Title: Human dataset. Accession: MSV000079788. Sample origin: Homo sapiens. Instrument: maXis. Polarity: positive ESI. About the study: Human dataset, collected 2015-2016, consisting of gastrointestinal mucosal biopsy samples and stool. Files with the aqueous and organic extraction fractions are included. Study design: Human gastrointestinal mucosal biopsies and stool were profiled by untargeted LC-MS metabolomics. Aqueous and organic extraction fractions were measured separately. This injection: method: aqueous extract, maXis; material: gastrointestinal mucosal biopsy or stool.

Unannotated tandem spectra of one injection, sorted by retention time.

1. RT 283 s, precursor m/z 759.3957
# m/z|Abundance %
129.101|100
155.081|70
227.107|67
136.074|63
199.108|51
226.117|51
312.161|48
230.148|44
419.194|36
169.132|36

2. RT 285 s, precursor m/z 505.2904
# m/z|Abundance %
177.111|100
133.084|98
144.076|68
102.066|40
375.192|22
347.171|19
175.104|19
201.142|16
305.159|14
356.856|14

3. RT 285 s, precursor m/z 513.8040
# m/z|Abundance %
133.085|100
144.074|65
177.112|60
221.136|38
188.102|24
102.067|23
347.129|21
115.075|21
166.086|20
251.078|19

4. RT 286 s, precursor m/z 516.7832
# m/z|Abundance %
516.781|100
144.076|18
133.087|16
513.784|12
177.112|10
197.097|10
123.047|9
59.077|8
129.102|8
185.163|8

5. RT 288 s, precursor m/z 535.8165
# m/z|Abundance %
133.084|100
177.111|68
166.089|59
144.075|42
375.195|26
221.136|25
175.096|21
479.248|17
178.111|17
124.077|15

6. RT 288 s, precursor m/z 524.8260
# m/z|Abundance %
133.085|100
177.110|93
102.066|36
144.076|23
175.093|22
188.100|20
155.095|19
134.088|19
199.125|17
221.133|16

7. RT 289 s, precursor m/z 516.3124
# m/z|Abundance %
133.084|100
102.066|44
124.079|37
177.110|31
146.093|17
134.089|16
155.096|14
168.107|14
343.184|9
395.090|9

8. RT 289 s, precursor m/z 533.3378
# m/z|Abundance %
133.085|100
177.111|68
144.078|24
221.138|19
146.096|18
131.069|15
178.112|15
155.098|14
196.080|14
124.078|14

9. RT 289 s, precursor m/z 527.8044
# m/z|Abundance %
133.084|100
177.112|62
144.075|43
124.077|33
155.101|30
178.117|21
221.137|19
102.065|19
391.190|17
435.220|14

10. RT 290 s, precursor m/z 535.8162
# m/z|Abundance %
177.110|100
133.084|65
144.076|34
120.081|20
124.080|19
166.089|17
155.096|15
393.207|13
136.078|13
117.935|11

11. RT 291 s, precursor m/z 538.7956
# m/z|Abundance %
295.189|100
187.113|79
464.542|72
167.999|71
368.163|71
499.715|69
129.099|66
301.224|65
144.081|63
442.665|63

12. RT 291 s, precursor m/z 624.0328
# m/z|Abundance %
622.029|100
540.004|12
477.988|6
558.015|4
